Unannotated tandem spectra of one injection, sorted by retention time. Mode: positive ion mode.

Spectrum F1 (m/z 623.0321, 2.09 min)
mass/charge;rel_int
623.0320;1.000
540.0062;0.925
477.9897;0.466
393.9705;0.363
558.0171;0.348
475.9938;0.331
455.9868;0.268
413.9760;0.247
415.9719;0.221
331.9532;0.210
289.9426;0.113
541.0089;0.112
351.9605;0.111
269.9371;0.086
291.9388;0.083
353.9539;0.079
457.9831;0.075
287.9471;0.072
333.9478;0.067
373.9634;0.067
290.9281;0.060
309.9505;0.060
329.9571;0.060
352.9434;0.058
395.9674;0.058
125.9926;0.055
411.9812;0.052
292.9221;0.050
349.9644;0.050
274.9329;0.049
248.9798;0.047
559.0212;0.046
247.9323;0.046
186.9625;0.045
391.9740;0.043
478.9865;0.042

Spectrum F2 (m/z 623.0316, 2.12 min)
mass/charge;rel_int
623.0322;1.000
540.0063;0.905
477.9894;0.390
558.0164;0.350
393.9698;0.304
475.9927;0.292
455.9875;0.243
413.9762;0.232
331.9532;0.178
415.9726;0.165
351.9601;0.114
269.9352;0.112
289.9424;0.100
541.0101;0.095
291.9383;0.087
457.9832;0.087
125.9913;0.082
353.9544;0.073
290.9249;0.070
329.9564;0.062
186.9629;0.059
333.9484;0.059
559.0196;0.056
349.9655;0.052
395.9675;0.051
248.9800;0.050
267.9411;0.047
373.9641;0.047
311.9465;0.045
287.9477;0.045
352.9435;0.045

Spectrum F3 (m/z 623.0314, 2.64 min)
mass/charge;rel_int
623.0325;1.000
540.0065;0.918
477.9894;0.422
393.9709;0.357
558.0168;0.339
475.9942;0.297
455.9870;0.247
413.9764;0.202
415.9729;0.196
331.9530;0.191
351.9599;0.155
289.9429;0.111
457.9834;0.103
541.0095;0.100
269.9369;0.098
125.9906;0.085
329.9572;0.080
274.9309;0.067
290.9284;0.065
373.9625;0.064
291.9380;0.063
287.9475;0.058
333.9490;0.058
311.9472;0.058
559.0192;0.054
352.9443;0.051
411.9800;0.050
391.9748;0.050
395.9644;0.049
309.9511;0.048
353.9572;0.047
186.9636;0.047
478.9894;0.045
371.9694;0.044
267.9413;0.041
248.9810;0.041

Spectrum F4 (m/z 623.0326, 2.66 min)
mass/charge;rel_int
623.0320;1.000
540.0064;0.811
477.9895;0.374
558.0176;0.275
393.9704;0.258
475.9936;0.247
455.9876;0.215
413.9765;0.185
415.9730;0.171
331.9538;0.145
351.9600;0.097
541.0093;0.094
289.9427;0.086
457.9825;0.077
125.9916;0.076
269.9352;0.075
291.9385;0.065
287.9469;0.063
290.9271;0.062
329.9584;0.056
395.9670;0.055
353.9557;0.054
373.9639;0.054
333.9488;0.052
311.9464;0.050
186.9619;0.043

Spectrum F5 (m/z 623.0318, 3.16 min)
mass/charge;rel_int
623.0323;1.000
540.0063;0.750
477.9888;0.362
558.0156;0.361
393.9701;0.288
475.9939;0.260
455.9881;0.240
413.9756;0.194
331.9543;0.189
415.9716;0.166
351.9598;0.135
289.9435;0.108
541.0082;0.095
353.9560;0.079
125.9910;0.077
457.9814;0.075
395.9666;0.070
269.9368;0.070
329.9575;0.070
291.9372;0.068
290.9258;0.059
274.9311;0.055
333.9483;0.054
391.9727;0.052
373.9641;0.051
287.9473;0.047
311.9468;0.045

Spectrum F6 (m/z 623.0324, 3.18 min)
mass/charge;rel_int
623.0319;1.000
540.0064;0.800
477.9893;0.369
558.0173;0.333
393.9707;0.280
475.9942;0.279
455.9873;0.224
415.9726;0.177
413.9784;0.168
331.9541;0.167
541.0093;0.114
289.9424;0.108
351.9609;0.102
290.9272;0.084
125.9909;0.083
269.9376;0.077
457.9841;0.072
353.9554;0.067
291.9381;0.066
373.9643;0.059
329.9580;0.057
311.9470;0.055
395.9674;0.053
287.9482;0.050

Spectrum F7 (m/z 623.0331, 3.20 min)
mass/charge;rel_int
623.0317;1.000
540.0058;0.806
477.9893;0.375
558.0178;0.326
393.9698;0.310
475.9942;0.275
455.9875;0.250
413.9764;0.176
331.9526;0.167
415.9721;0.139
351.9597;0.116
289.9424;0.102
541.0089;0.093
125.9925;0.080
353.9562;0.069
457.9835;0.066
269.9359;0.066
373.9636;0.064
291.9374;0.061
287.9477;0.058
329.9583;0.054
311.9475;0.052
395.9673;0.051
411.9777;0.050
333.9465;0.050
478.9874;0.050
274.9321;0.049

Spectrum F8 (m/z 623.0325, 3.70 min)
mass/charge;rel_int
623.0318;1.000
540.0052;0.757
477.9885;0.358
558.0164;0.325
393.9702;0.281
475.9931;0.255
455.9883;0.220
413.9767;0.208
331.9533;0.182
415.9718;0.143
351.9598;0.122
541.0076;0.117
289.9423;0.111
290.9261;0.093
291.9390;0.075
269.9359;0.071
457.9831;0.063
125.9919;0.061
287.9466;0.057
353.9550;0.055
267.9409;0.052
274.9327;0.052

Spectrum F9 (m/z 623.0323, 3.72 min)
mass/charge;rel_int
623.0325;1.000
540.0056;0.828
477.9895;0.401
558.0173;0.327
393.9702;0.326
475.9942;0.303
455.9879;0.239
331.9531;0.189
413.9774;0.170
415.9719;0.169
289.9424;0.135
351.9603;0.116
541.0099;0.095
125.9913;0.092
457.9859;0.080
290.9270;0.072
291.9394;0.070
269.9369;0.070
311.9469;0.070
333.9493;0.066
353.9562;0.062
395.9673;0.060
287.9473;0.060
186.9628;0.059

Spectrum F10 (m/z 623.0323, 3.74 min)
mass/charge;rel_int
623.0322;1.000
540.0063;0.785
477.9903;0.402
393.9700;0.287
558.0175;0.282
475.9934;0.274
455.9879;0.221
413.9763;0.207
331.9534;0.187
415.9721;0.158
351.9595;0.113
541.0069;0.087
457.9827;0.085
289.9426;0.083
395.9666;0.078
125.9914;0.077
291.9393;0.073
269.9362;0.070
329.9577;0.068
274.9311;0.061
478.9895;0.054
373.9639;0.054
353.9551;0.054

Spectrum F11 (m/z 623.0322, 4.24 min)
mass/charge;rel_int
623.0322;1.000
540.0066;0.906
477.9898;0.422
393.9705;0.330
558.0178;0.329
475.9943;0.285
455.9879;0.281
413.9759;0.250
415.9718;0.215
331.9542;0.161
351.9601;0.147
289.9438;0.119
541.0079;0.107
457.9849;0.100
291.9390;0.097
269.9361;0.086
125.9916;0.084
353.9563;0.076
395.9670;0.071
333.9493;0.065
290.9282;0.064

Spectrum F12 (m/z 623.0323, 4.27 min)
mass/charge;rel_int
623.0323;1.000
540.0068;0.845
477.9900;0.399
393.9710;0.309
558.0172;0.287
475.9945;0.268
413.9761;0.234
455.9885;0.213
415.9723;0.172
331.9551;0.147
351.9597;0.144
541.0087;0.127
289.9441;0.119
290.9264;0.093
125.9920;0.091
457.9831;0.089
353.9550;0.080
291.9382;0.075
269.9362;0.070
373.9630;0.062

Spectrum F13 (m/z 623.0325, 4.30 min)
mass/charge;rel_int
623.0328;1.000
540.0060;0.775
477.9892;0.398
393.9707;0.369
558.0163;0.368
475.9930;0.271
455.9879;0.258
331.9528;0.215
415.9715;0.170
413.9770;0.145
541.0075;0.119
289.9427;0.109
351.9586;0.103
269.9366;0.086
125.9914;0.082
353.9547;0.076
309.9499;0.068

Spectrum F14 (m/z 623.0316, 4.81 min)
mass/charge;rel_int
623.0327;1.000
540.0060;0.787
477.9893;0.354
393.9709;0.318
558.0165;0.303
455.9872;0.250
475.9943;0.246
415.9727;0.205
413.9759;0.191
331.9538;0.155
351.9602;0.128
541.0090;0.113
269.9371;0.086
457.9846;0.083
289.9446;0.079
329.9571;0.079
125.9911;0.078
395.9663;0.066

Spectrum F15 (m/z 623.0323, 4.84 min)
mass/charge;rel_int
623.0323;1.000
540.0059;0.836
477.9899;0.389
558.0180;0.330
475.9936;0.324
393.9699;0.319
455.9867;0.256
331.9522;0.193
413.9767;0.156
415.9731;0.144
351.9592;0.132
289.9432;0.108
541.0113;0.108
457.9830;0.105
269.9366;0.100
353.9554;0.080
291.9392;0.077
290.9265;0.070
329.9569;0.068
373.9653;0.064

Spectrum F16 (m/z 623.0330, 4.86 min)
mass/charge;rel_int
623.0320;1.000
540.0056;0.832
477.9883;0.388
558.0165;0.302
393.9698;0.283
475.9939;0.277
455.9884;0.256
413.9761;0.188
415.9729;0.173
331.9546;0.167
289.9443;0.151
351.9595;0.147
269.9376;0.103
541.0101;0.089
291.9398;0.076
457.9824;0.065
395.9645;0.063
373.9655;0.060
125.9907;0.059
329.9580;0.058
290.9269;0.057
353.9534;0.057

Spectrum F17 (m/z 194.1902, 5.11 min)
mass/charge;rel_int
194.1898;1.000
192.1748;0.175

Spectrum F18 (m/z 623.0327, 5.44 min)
mass/charge;rel_int
623.0319;1.000
540.0055;0.810
477.9900;0.410
475.9926;0.314
558.0167;0.295
393.9700;0.288
455.9869;0.253
331.9538;0.212
413.9776;0.203
415.9718;0.172
289.9438;0.139
351.9592;0.115
541.0080;0.110
269.9368;0.088
290.9277;0.072
457.9823;0.072
329.9579;0.071
353.9552;0.069
395.9644;0.067
349.9630;0.059
186.9615;0.059
371.9686;0.059
287.9474;0.058
391.9749;0.058
291.9369;0.057
311.9464;0.056
373.9637;0.056

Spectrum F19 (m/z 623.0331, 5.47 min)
mass/charge;rel_int
623.0322;1.000
540.0063;0.715
477.9890;0.320
393.9705;0.292
558.0179;0.291
475.9943;0.242
455.9876;0.227
413.9764;0.193
331.9532;0.165
415.9719;0.122
351.9606;0.117
289.9432;0.090
541.0090;0.083
125.9912;0.072
269.9365;0.071
395.9653;0.071
291.9399;0.064
333.9485;0.058
290.9272;0.057
457.9821;0.055
373.9645;0.053
309.9513;0.053

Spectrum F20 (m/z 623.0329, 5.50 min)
mass/charge;rel_int
623.0319;1.000
540.0062;0.833
477.9895;0.373
393.9701;0.348
558.0165;0.295
475.9933;0.267
455.9868;0.256
413.9763;0.172
331.9534;0.163
415.9714;0.145
541.0079;0.127
289.9429;0.098
351.9607;0.095
329.9579;0.089
291.9382;0.081
125.9915;0.073
457.9831;0.071
290.9270;0.067
353.9547;0.066
269.9363;0.065

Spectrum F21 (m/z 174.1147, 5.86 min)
mass/charge;rel_int
174.1142;1.000
132.0680;0.386
145.0758;0.297
131.0604;0.090
128.1075;0.045

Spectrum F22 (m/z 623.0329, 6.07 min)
mass/charge;rel_int
623.0319;1.000
540.0062;0.874
477.9895;0.461
558.0163;0.375
475.9931;0.338
393.9697;0.323
413.9767;0.217
455.9873;0.217
331.9533;0.209
415.9720;0.207
289.9420;0.125
351.9608;0.124
541.0102;0.112
457.9842;0.100
269.9362;0.092
290.9277;0.087
291.9391;0.073
353.9549;0.071
333.9498;0.065
395.9662;0.065

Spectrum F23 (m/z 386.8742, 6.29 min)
mass/charge;rel_int
112.1118;1.000
138.1280;0.354

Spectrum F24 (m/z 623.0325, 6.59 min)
mass/charge;rel_int
623.0326;1.000
540.0066;0.766
477.9896;0.363
393.9696;0.289
475.9950;0.267
558.0167;0.254
455.9884;0.235
413.9772;0.210
331.9536;0.159
415.9724;0.151
351.9594;0.124
289.9427;0.100
541.0087;0.087
457.9851;0.079
269.9359;0.078
353.9564;0.077
311.9465;0.075

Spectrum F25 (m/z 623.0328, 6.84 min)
mass/charge;rel_int
623.0323;1.000
540.0056;0.818
558.0172;0.401
477.9892;0.379
475.9936;0.311
455.9860;0.310
393.9701;0.272
415.9726;0.244
413.9768;0.244
331.9527;0.167
351.9596;0.158
289.9421;0.129
269.9362;0.102
329.9586;0.095
541.0084;0.087
353.9558;0.075

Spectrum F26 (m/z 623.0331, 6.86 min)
mass/charge;rel_int
623.0323;1.000
540.0060;0.755
477.9891;0.383
475.9939;0.330
393.9706;0.292
558.0168;0.278
455.9874;0.210
413.9766;0.189
415.9709;0.167
331.9542;0.164
289.9424;0.095
351.9609;0.091
269.9353;0.090
541.0068;0.089
457.9842;0.081
373.9636;0.081
287.9473;0.078
125.9915;0.072
311.9482;0.070
291.9388;0.066
290.9265;0.063

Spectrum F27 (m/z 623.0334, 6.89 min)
mass/charge;rel_int
623.0323;1.000
540.0060;0.745
477.9904;0.340
558.0167;0.275
475.9937;0.272
393.9705;0.271
455.9874;0.203
413.9763;0.192
415.9722;0.160
331.9537;0.154
289.9436;0.105
541.0087;0.103
351.9605;0.101
457.9839;0.091
125.9911;0.075
269.9355;0.074
290.9274;0.068
333.9481;0.065
291.9391;0.065

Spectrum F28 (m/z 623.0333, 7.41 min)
mass/charge;rel_int
623.0320;1.000
540.0057;0.837
477.9894;0.376
393.9706;0.355
558.0162;0.346
475.9935;0.298
455.9862;0.246
413.9777;0.202
331.9530;0.186
415.9715;0.156
541.0100;0.114
351.9594;0.102
289.9428;0.097
269.9371;0.095
457.9850;0.080
329.9559;0.076

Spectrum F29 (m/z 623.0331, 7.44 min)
mass/charge;rel_int
623.0328;1.000
540.0067;0.904
393.9701;0.386
477.9881;0.378
558.0172;0.330
475.9928;0.313
455.9876;0.248
415.9726;0.219
413.9777;0.191
331.9536;0.186
351.9606;0.129
269.9363;0.122
457.9844;0.105
289.9436;0.105
541.0093;0.103
395.9661;0.085
373.9661;0.080
353.9562;0.079
125.9922;0.076
329.9577;0.075
290.9272;0.075
333.9499;0.071

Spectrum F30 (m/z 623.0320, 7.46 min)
mass/charge;rel_int
623.0324;1.000
540.0060;0.750
558.0170;0.297
477.9894;0.294
393.9702;0.270
475.9945;0.265
331.9525;0.212
455.9868;0.180
415.9724;0.174
413.9767;0.164
351.9591;0.136
289.9429;0.111
541.0088;0.100
311.9474;0.090
269.9356;0.072
373.9635;0.068
457.9834;0.064
125.9913;0.063
353.9542;0.062
274.9312;0.061
329.9576;0.060
291.9399;0.060
309.9515;0.057

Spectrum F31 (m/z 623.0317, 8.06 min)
mass/charge;rel_int
623.0322;1.000
540.0065;0.745
477.9894;0.345
393.9706;0.287
558.0170;0.273
475.9935;0.244
455.9876;0.230
413.9765;0.163
331.9528;0.153
415.9725;0.143
351.9594;0.101
289.9426;0.096
541.0096;0.085
269.9365;0.066
457.9836;0.066
290.9272;0.057
329.9566;0.056
125.9909;0.055
373.9639;0.054
274.9310;0.054
291.9379;0.053
287.9472;0.052
353.9547;0.049
333.9487;0.047
311.9467;0.045
395.9663;0.045
478.9901;0.039
267.9398;0.037
309.9511;0.037
352.9436;0.037

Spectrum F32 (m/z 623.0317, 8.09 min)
mass/charge;rel_int
623.0327;1.000
540.0062;0.937
477.9890;0.404
393.9703;0.336
475.9938;0.325
558.0170;0.318
455.9875;0.251
413.9763;0.202
331.9536;0.201
415.9716;0.170
289.9435;0.122
351.9593;0.119
541.0089;0.102
269.9367;0.084
125.9911;0.082
290.9282;0.071
353.9556;0.069
329.9576;0.067
373.9642;0.064
457.9838;0.064
291.9393;0.057
395.9649;0.056
333.9494;0.055
311.9470;0.055
391.9748;0.049
248.9796;0.049
309.9514;0.049
287.9470;0.048
292.9227;0.046
349.9636;0.046
267.9402;0.043
274.9322;0.042
478.9924;0.041
168.0017;0.040
352.9446;0.040
602.0234;0.039

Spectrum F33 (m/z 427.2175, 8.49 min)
mass/charge;rel_int
99.0441;1.000
427.2177;0.928
329.1814;0.225
243.1611;0.168
331.1785;0.075
207.1856;0.047
87.0270;0.044
293.2035;0.042
245.1595;0.042

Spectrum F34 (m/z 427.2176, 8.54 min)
mass/charge;rel_int
99.0442;1.000
427.2176;0.862
329.1808;0.192
243.1616;0.136
331.1783;0.071
100.0476;0.054
119.0854;0.044
330.1834;0.043
245.1583;0.039

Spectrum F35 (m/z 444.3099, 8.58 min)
mass/charge;rel_int
237.2077;1.000
119.0856;0.211
219.1970;0.095
228.2021;0.077
238.2116;0.074
135.0791;0.060
415.2110;0.059
109.1012;0.045

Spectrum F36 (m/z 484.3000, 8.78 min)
mass/charge;rel_int
184.0724;1.000
237.2083;0.603
473.4099;0.355
482.3238;0.312
484.3010;0.185
311.2572;0.151
219.1973;0.128
474.4133;0.096
181.0260;0.087
185.0754;0.085
228.2025;0.069
313.1194;0.059
124.9997;0.053
312.2607;0.052
369.1824;0.052

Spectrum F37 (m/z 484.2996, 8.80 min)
mass/charge;rel_int
184.0726;1.000
237.2078;0.462
482.3239;0.257
473.4094;0.247
311.2571;0.128
484.3003;0.123
474.4131;0.105
181.0253;0.097
219.1968;0.086
124.9994;0.049
228.2010;0.043
185.0773;0.043

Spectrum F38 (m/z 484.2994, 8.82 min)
mass/charge;rel_int
184.0724;1.000
237.2076;0.473
473.4097;0.350
482.3239;0.308
484.3002;0.178
311.2572;0.139
219.1972;0.129
181.0256;0.108
474.4134;0.105
185.0760;0.067
228.2023;0.063
124.9999;0.060

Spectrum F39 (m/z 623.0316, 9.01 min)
mass/charge;rel_int
623.0320;1.000
540.0070;0.801
477.9891;0.490
393.9702;0.378
558.0168;0.322
475.9936;0.265
413.9758;0.220
455.9866;0.216
331.9529;0.197
351.9596;0.149
415.9720;0.141
541.0104;0.126
125.9906;0.105
289.9439;0.102

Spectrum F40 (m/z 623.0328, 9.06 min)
mass/charge;rel_int
623.0336;1.000
540.0067;0.721
393.9712;0.347
477.9890;0.327
475.9949;0.284
558.0178;0.248
455.9872;0.222
331.9540;0.185
413.9770;0.183
415.9726;0.126
289.9433;0.122
351.9604;0.108

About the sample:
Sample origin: Lamellodysidea (sponge)
Study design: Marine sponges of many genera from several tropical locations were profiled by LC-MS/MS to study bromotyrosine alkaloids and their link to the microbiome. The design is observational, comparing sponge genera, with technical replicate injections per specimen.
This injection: setting: Solomon Islands; material: frozen sponge tissue; extract: dichloromethane-methanol (1:1); method: C18 reversed phase, positive ESI, Bruker ImpactII Qq-TOF
Title: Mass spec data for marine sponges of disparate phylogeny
